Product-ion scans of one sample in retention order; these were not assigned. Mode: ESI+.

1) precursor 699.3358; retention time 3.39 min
108.0579  7%
136.9735  8%
137.1007  6%
153.1418  8%
154.9876  10%
165.0888  11%
172.9975  7%
175.0558  7%
181.0502  17%
221.0740  6%
221.1112  18%
222.1151  8%
239.0050  7%
251.0018  7%
279.0421  8%
281.0454  8%
283.1406  9%
312.1146  8%
333.1508  8%
361.1250  7%
361.1649  100%
362.1609  16%
363.1637  8%
369.1306  6%
386.2429  7%
399.1218  8%
420.1160  8%
468.1081  8%
501.7903  8%
527.2398  7%
543.2363  7%
561.1791  8%
617.1686  7%
640.2684  7%
663.3145  7%
684.3609  7%

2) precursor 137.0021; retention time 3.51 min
72.9324  4%
73.9866  8%
77.9880  29%
79.9778  4%
86.0026  36%
86.9922  85%
87.9316  3%
87.9876  5%
94.9489  3%
95.0100  100%
95.8972  3%
95.9975  78%
97.0003  20%
97.8637  6%
102.9543  7%
104.0159  71%
105.0153  5%
106.0074  3%
107.9911  5%
108.0113  4%
116.0060  21%
116.9946  8%
118.9478  5%
125.0115  14%
134.9753  3%

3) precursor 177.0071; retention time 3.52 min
76.9985  11%
86.0033  30%
86.9978  16%
87.9970  2%
91.0528  3%
95.0090  100%
95.0928  3%
96.0062  38%
96.1347  3%
96.9803  3%
97.0028  11%
99.9882  3%
104.0144  51%
105.0152  13%
106.0103  5%
107.9932  4%
108.9954  11%
109.9925  6%
116.0051  22%
117.0036  16%
117.9989  13%
125.0102  16%
126.0098  13%
134.9813  3%
146.0072  3%
147.0067  7%

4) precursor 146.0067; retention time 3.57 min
70.9584  5%
71.9310  13%
72.9302  20%
77.9874  19%
78.0120  7%
79.0078  6%
86.9921  38%
87.9276  4%
88.9680  24%
90.9473  35%
92.9476  12%
95.0075  100%
95.9977  39%
97.0007  16%
104.0169  43%
106.9183  11%
107.0033  6%
108.9422  3%
108.9590  18%
110.9571  7%
116.0059  14%
116.9093  7%
118.8719  6%
118.9098  7%
119.9291  6%
120.9412  5%
120.9632  7%
121.9149  9%
123.9917  6%
125.0099  10%
134.9204  57%
135.9267  20%
136.9384  6%
137.9258  15%

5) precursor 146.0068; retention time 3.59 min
70.9587  17%
71.9307  4%
72.9342  10%
76.9983  19%
86.0008  21%
86.9913  56%
87.9302  9%
87.9995  25%
89.9354  19%
89.9710  11%
90.9452  35%
91.9501  21%
94.9940  13%
95.0094  100%
95.9969  55%
100.9422  16%
102.9569  12%
104.0127  10%
106.9777  10%
107.9711  7%
108.9545  32%
116.0095  20%
116.9043  10%
117.9265  12%
120.9619  9%
124.9321  8%
134.9208  15%
137.9217  7%

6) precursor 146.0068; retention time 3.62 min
71.9294  7%
71.9605  4%
72.9306  10%
77.0011  5%
77.9870  9%
86.0033  44%
86.9920  27%
87.9050  5%
88.9681  14%
90.9474  10%
95.0096  100%
95.9517  6%
95.9976  9%
96.0121  8%
100.9431  6%
104.0145  58%
104.9085  5%
106.9238  7%
107.9965  11%
108.9588  7%
109.9572  10%
112.0008  13%
116.9069  14%
116.9953  8%
118.9062  6%
118.9267  8%
118.9441  8%
123.9878  7%
124.9937  22%
134.9219  44%
135.9178  19%
137.9134  5%
137.9360  9%
138.9304  6%

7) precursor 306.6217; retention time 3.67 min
79.0205  100%
88.9366  34%
95.0507  30%
121.1027  27%
125.9935  27%
129.0651  29%
134.9743  31%
135.8763  29%
136.9441  29%
138.9354  29%
140.9986  51%
145.0358  22%
145.1012  27%
147.0798  33%
155.0583  24%
159.1123  21%
165.0037  35%
168.9540  23%
171.9079  34%
172.9907  37%
175.0320  30%
184.1058  31%
186.9212  45%
188.9630  24%
199.0520  26%
200.1026  40%
201.0516  33%
202.9979  27%
215.0628  22%
237.0829  58%
249.0797  29%
255.1149  23%
263.1067  25%
273.9339  44%
289.1425  50%
302.0796  45%

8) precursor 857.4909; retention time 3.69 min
107.0868  3%
121.0990  4%
136.9719  3%
152.9462  3%
156.9738  3%
157.0887  3%
194.0561  3%
202.0954  3%
228.9710  3%
232.0064  4%
250.0849  5%
263.0807  3%
271.0504  4%
296.2018  10%
300.3078  3%
308.2043  3%
335.1649  3%
359.0550  3%
365.1952  5%
368.1502  3%
377.1180  2%
387.1744  3%
396.6878  3%
412.2847  6%
413.2935  3%
438.1515  3%
440.2394  100%
440.3301  2%
441.2362  16%
469.1053  4%
593.5607  3%
598.3260  3%
715.3043  3%
719.0428  3%
748.1953  3%
802.3019  2%

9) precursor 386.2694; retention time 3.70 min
74.9315  30%
79.0534  15%
83.0539  16%
97.0434  19%
105.0592  16%
107.0858  15%
123.9924  17%
136.9730  22%
145.0603  15%
147.1172  34%
152.9470  79%
154.9899  50%
165.0542  17%
166.0879  55%
170.9529  47%
171.9199  14%
172.9971  22%
183.1190  16%
186.0639  14%
188.9634  83%
197.1332  34%
201.1491  14%
227.1443  15%
230.9585  100%
234.1306  23%
255.1681  16%
257.1749  14%
270.1878  26%
299.1699  19%
308.9774  24%
326.9098  17%
327.0780  33%
354.1046  16%
368.2547  50%
369.2461  25%
386.2697  72%

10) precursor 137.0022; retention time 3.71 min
74.0097  8%
74.9777  8%
76.9094  8%
77.9874  20%
78.0123  5%
78.9952  27%
86.0032  44%
86.9937  74%
87.9994  5%
91.9617  4%
95.0082  100%
95.0547  5%
95.8981  4%
95.9979  50%
96.9634  6%
97.0045  23%
102.9423  4%
104.0137  76%
108.0096  19%
109.9965  6%
116.0053  31%
116.9974  8%
117.9981  5%
118.9484  3%
118.9898  6%
119.9233  3%
120.0003  7%
125.0095  13%

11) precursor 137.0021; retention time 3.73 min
76.9960  5%
77.9621  4%
77.9873  26%
80.0054  3%
86.0018  21%
86.9924  87%
87.9978  6%
95.0091  71%
95.9981  100%
96.9962  3%
100.0811  5%
102.0010  4%
104.0138  31%
105.0055  4%
105.9417  3%
106.9982  2%
107.9890  3%
108.0271  4%
116.0057  17%
116.9947  4%
125.0147  3%
126.0129  4%

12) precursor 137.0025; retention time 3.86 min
69.9897  8%
74.9791  6%
77.9844  16%
86.0018  27%
86.9931  64%
95.0089  100%
95.9981  48%
96.9929  9%
104.0138  34%
106.8940  2%
106.9892  4%
108.0110  5%
108.9595  4%
116.0065  16%
116.9992  14%
120.0412  5%

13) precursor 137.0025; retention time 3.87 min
70.9808  3%
77.9842  13%
83.0103  3%
85.9078  5%
86.0031  19%
86.9935  52%
87.9297  7%
87.9907  5%
93.0085  6%
95.0098  100%
95.9980  54%
98.9827  3%
101.9975  11%
103.9966  3%
104.0161  23%
108.0112  3%
117.0030  5%
125.0114  4%

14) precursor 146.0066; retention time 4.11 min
71.9394  19%
72.9294  8%
73.9377  9%
78.0120  11%
86.0035  72%
86.9909  16%
87.9910  13%
88.9676  5%
90.9451  9%
92.9459  10%
95.0092  100%
96.0001  26%
97.0012  26%
99.9365  8%
102.9540  16%
104.0146  60%
106.9861  25%
116.9946  16%
122.9370  7%
123.9874  16%
124.9342  8%
125.0130  17%
130.0676  10%
130.9654  16%
135.9162  14%
136.9618  15%
137.9254  13%
138.0510  11%
139.9352  12%

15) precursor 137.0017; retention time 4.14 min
73.9799  8%
77.9853  11%
80.0097  7%
86.0040  23%
86.8712  2%
86.9928  62%
87.0532  4%
87.9298  4%
95.0092  77%
96.0003  29%
100.9274  5%
102.9508  5%
104.0130  100%
113.0149  6%
116.0025  7%
116.9949  6%
118.9095  4%
118.9472  3%
119.0025  5%
125.0112  13%

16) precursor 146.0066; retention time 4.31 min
72.9882  51%
77.9865  29%
86.0012  34%
90.9486  28%
95.0092  26%
95.9993  100%
104.0147  85%
114.9116  15%
116.9833  32%
119.0585  13%
122.9658  22%

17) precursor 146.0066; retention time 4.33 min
77.9880  26%
86.0021  63%
86.9925  52%
88.9142  20%
95.9990  100%
104.0114  20%
106.9081  14%
106.9693  14%
110.9599  25%
118.9690  22%

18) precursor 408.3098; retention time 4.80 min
81.0172  6%
94.0231  9%
108.0444  6%
123.0407  6%
126.0560  19%
136.0730  12%
138.0138  4%
144.9431  5%
150.0874  3%
155.1809  5%
164.1045  16%
170.9970  6%
178.1232  8%
182.9866  6%
192.1365  7%
194.1546  3%
203.8769  5%
206.1526  11%
211.8898  4%
248.1617  9%
249.1370  4%
250.1781  100%
252.8733  6%
266.1700  21%
267.1865  5%
285.3274  5%
336.8155  3%
362.2871  4%
363.2584  5%
374.7671  6%
386.8514  4%
391.2778  7%

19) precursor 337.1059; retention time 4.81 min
85.0688  7%
102.8845  6%
147.0660  6%
152.9477  6%
153.9937  11%
161.0146  8%
168.8662  9%
174.9834  6%
177.0941  4%
180.9560  6%
198.9374  8%
199.1478  5%
204.8844  5%
227.0200  5%
232.8841  5%
234.8975  9%
249.8885  5%
259.8614  8%
272.8333  7%
308.8723  7%
317.8697  6%
331.8979  12%
337.1054  100%

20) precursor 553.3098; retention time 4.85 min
79.0212  4%
91.0539  3%
175.0144  4%
184.8903  2%
223.0624  2%
225.0414  5%
251.0069  8%
251.0471  88%
252.0508  8%
269.0560  2%
285.0236  2%
299.0592  3%
307.0457  3%
307.1087  43%
308.1131  4%
355.0695  3%
363.1734  100%
364.1784  14%
381.1863  3%
419.2374  65%
420.2386  10%
475.2995  28%
475.6558  2%
476.3039  6%
493.4211  2%

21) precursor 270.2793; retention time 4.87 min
98.0612  6%
168.9838  5%
169.9147  10%
215.0207  4%
270.2827  100%

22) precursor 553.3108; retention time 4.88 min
79.0224  3%
91.0539  4%
175.0116  3%
193.0959  3%
251.0459  81%
252.0493  8%
299.0605  3%
307.1078  48%
308.1165  6%
355.0705  3%
356.0750  2%
363.1732  100%
364.1772  14%
371.1135  2%
381.1786  2%
419.2339  42%
420.2425  7%
462.2954  2%
475.2999  35%
476.3033  12%

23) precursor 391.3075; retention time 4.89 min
75.0267  1%
77.0376  1%
77.1071  1%
78.0008  1%
79.0182  13%
80.0211  1%
81.0005  2%
93.0374  2%
97.0344  1%
101.0386  1%
107.0524  1%
113.0798  1%
116.0517  1%
117.0748  1%
137.9080  1%
143.0405  1%
144.0084  1%
152.9547  1%
153.9638  1%
155.1283  1%
172.1141  2%
177.1409  2%
181.1207  2%
193.0958  1%
230.0677  1%
230.8664  1%
231.1742  1%
243.1698  2%
291.8609  1%
298.8982  1%
306.8707  1%
308.3224  1%
320.1154  2%
340.9145  1%
391.3073  100%

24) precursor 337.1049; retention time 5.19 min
81.0734  11%
91.8639  9%
102.0795  13%
107.0853  12%
114.9714  13%
138.1244  8%
141.0716  17%
152.9544  9%
155.9537  9%
164.8726  6%
168.0114  5%
171.0757  12%
173.0906  7%
180.9736  9%
230.9669  5%
249.1499  11%
257.2617  6%
258.9482  10%
266.1934  9%
308.9100  15%
309.0198  8%
335.1476  14%
337.1055  100%

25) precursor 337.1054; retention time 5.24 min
81.0695  7%
144.0259  5%
150.8756  13%
151.1493  7%
180.9456  12%
186.8804  6%
197.9725  7%
210.0730  8%
221.8903  13%
226.1072  6%
256.2697  9%
287.0672  7%
296.3331  8%
308.7237  10%
308.8778  8%
320.9304  9%
337.1083  100%

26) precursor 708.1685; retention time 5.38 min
91.0564  2%
92.0614  1%
170.0591  1%
173.0536  1%
200.1294  1%
217.9294  1%
219.0514  1%
225.0423  2%
227.0359  2%
229.0544  1%
251.9532  1%
284.8130  1%
300.0636  1%
301.0525  1%
324.9101  1%
358.0901  1%
363.1484  1%
365.1366  2%
366.1430  1%
372.1628  1%
373.0984  2%
379.3177  1%
420.0311  1%
432.0940  2%
432.8640  1%
433.0790  1%
439.0217  1%
440.2146  1%
538.3285  1%
587.6774  1%
659.3524  1%
696.1715  1%
698.9639  1%
705.4531  1%
706.4874  1%
708.1718  100%

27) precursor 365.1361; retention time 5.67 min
105.0314  7%
107.9661  7%
158.9411  6%
169.0128  6%
170.9590  14%
184.8905  7%
197.0975  5%
212.8800  6%
216.8628  5%
229.0886  15%
241.1619  6%
243.0999  6%
249.9802  4%
261.1143  6%
263.9781  6%
282.8578  7%
300.8479  9%
318.8906  7%
321.0562  8%
365.1348  100%

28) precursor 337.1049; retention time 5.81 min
79.0218  6%
102.9105  7%
118.9785  13%
125.9408  5%
127.9618  8%
131.0027  7%
142.1218  8%
151.0043  6%
154.9732  8%
158.9523  6%
164.9611  9%
168.9742  5%
170.1578  14%
170.9707  16%
202.9357  8%
203.0636  10%
213.9576  8%
231.8758  8%
252.9453  10%
278.9430  12%
296.3334  6%
337.1051  100%

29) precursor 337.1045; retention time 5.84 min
95.0906  12%
102.9140  9%
105.9626  6%
114.0786  9%
122.9246  7%
129.9860  7%
149.1504  12%
152.9484  7%
154.9908  4%
158.9737  6%
168.9819  11%
170.9411  8%
174.9876  6%
180.9232  7%
180.9464  7%
185.0416  5%
193.0103  5%
198.9349  16%
201.9600  11%
207.0801  15%
207.9803  7%
210.8911  7%
214.8685  9%
219.9052  7%
222.9745  8%
240.0796  8%
250.1409  7%
258.9583  10%
259.1009  5%
263.0140  15%
266.2835  7%
279.1563  7%
291.1985  9%
331.0864  5%
337.1029  100%

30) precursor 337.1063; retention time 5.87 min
125.0582  7%
132.9905  7%
140.9486  7%
142.1589  10%
148.9953  5%
153.9933  8%
154.9680  22%
155.9544  10%
156.9257  6%
156.9840  8%
170.9688  12%
173.8993  5%
199.9611  8%
201.1984  14%
206.0797  9%
225.8491  7%
241.2752  11%
277.2651  7%
337.1047  100%

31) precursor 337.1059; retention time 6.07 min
97.1028  86%
108.0421  67%
121.9868  72%
122.9389  80%
123.9433  33%
124.9363  42%
138.9144  49%
152.9523  71%
154.9644  100%
170.9605  53%
181.0834  58%
182.9386  35%
184.8930  60%
199.9550  24%
220.9523  41%
221.1077  77%
225.0394  51%
258.9720  69%
296.8707  24%
308.9066  46%

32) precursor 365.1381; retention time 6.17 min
124.9367  10%
130.1601  11%
137.9268  5%
146.8884  14%
146.9895  7%
147.1174  10%
173.0866  8%
183.1150  10%
183.9746  5%
188.9411  9%
189.9496  7%
197.8788  7%
205.0750  6%
214.8762  8%
229.8818  8%
233.9026  7%
238.9691  5%
242.9136  5%
244.8755  8%
245.8903  5%
254.8767  7%
272.8811  4%
274.9034  13%
282.8275  6%
282.8756  15%
283.8676  5%
300.8793  28%
304.8708  4%
319.8955  7%
365.1350  100%

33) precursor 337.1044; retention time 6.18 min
83.0856  8%
131.9613  9%
153.9567  6%
153.9883  3%
154.9554  17%
155.9943  11%
170.9616  9%
172.9773  12%
182.9758  6%
184.9737  7%
192.0016  7%
210.9989  7%
212.1931  5%
244.0182  10%
255.0028  7%
263.1683  7%
299.0944  8%
337.1041  100%

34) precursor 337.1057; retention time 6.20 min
83.0835  8%
89.0608  12%
100.0763  10%
130.9921  9%
152.9572  19%
154.9668  9%
155.9871  29%
157.8933  7%
160.0670  11%
168.9988  6%
178.9614  7%
180.9287  11%
182.9448  14%
185.9754  9%
198.9528  20%
200.0059  7%
200.9624  5%
214.9574  6%
216.9692  8%
250.0840  9%
274.9902  9%
296.2961  6%
311.0587  10%
311.1512  6%
314.9659  6%
337.1065  100%

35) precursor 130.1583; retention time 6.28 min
118.9679  13%
130.1604  100%

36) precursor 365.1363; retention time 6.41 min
79.0234  4%
105.0392  3%
105.0664  4%
142.9360  2%
146.9863  7%
155.9529  4%
156.9714  2%
160.9484  6%
161.0148  4%
163.0757  7%
165.0853  5%
169.9337  2%
190.0303  3%
191.9481  5%
214.8773  3%
226.8785  4%
254.8736  4%
258.8682  3%
266.2578  3%
272.8833  9%
273.8820  2%
276.8943  2%
281.9024  2%
282.8762  4%
300.8816  8%
301.8770  3%
304.8836  2%
318.8853  7%
318.9416  3%
342.0066  4%
365.1380  100%

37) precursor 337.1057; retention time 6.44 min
138.9772  5%
139.1096  4%
152.9450  14%
154.8152  5%
154.8771  3%
154.9442  9%
154.9672  18%
156.9951  7%
160.0155  14%
169.0259  5%
174.9970  14%
186.9705  7%
190.9860  8%
191.1239  13%
199.8828  6%
200.1540  4%
212.9538  7%
213.8476  9%
213.9730  6%
214.9649  9%
239.0619  8%
244.8966  6%
272.8992  12%
289.9004  5%
335.1359  9%
337.1049  100%

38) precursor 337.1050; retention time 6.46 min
105.9549  8%
131.9333  7%
149.0667  15%
152.9518  5%
154.9703  7%
155.9714  9%
170.9635  8%
173.9940  6%
180.9440  4%
182.9452  3%
184.9742  10%
212.9595  8%
214.9596  5%
263.1570  7%
265.1411  11%
271.1292  5%
274.1626  7%
276.9829  3%
296.1273  8%
337.1095  100%

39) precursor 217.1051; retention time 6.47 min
80.9472  11%
122.9164  6%
149.0182  8%
189.9405  5%
194.9169  10%
217.1060  100%

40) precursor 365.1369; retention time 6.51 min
80.9438  5%
105.0344  9%
122.9200  8%
132.9914  7%
134.9076  6%
158.9683  5%
159.0766  4%
165.9523  8%
170.9605  6%
173.9596  5%
187.9430  6%
195.0605  4%
206.8766  9%
218.9180  4%
223.0915  8%
226.8773  5%
231.0237  4%
243.0978  5%
243.9021  5%
254.8795  12%
272.8823  9%
282.8735  8%
301.8776  3%
311.9677  5%
318.8894  17%
348.4177  7%
365.1363  100%

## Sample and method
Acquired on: Maxis II HD Bruker q-TOF
Run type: standard
Project: NIH NPAC ACONN Natural Products 2179 Standards analyzed by untargeted LC-MS/MS in positive ion mode part 2
Tags: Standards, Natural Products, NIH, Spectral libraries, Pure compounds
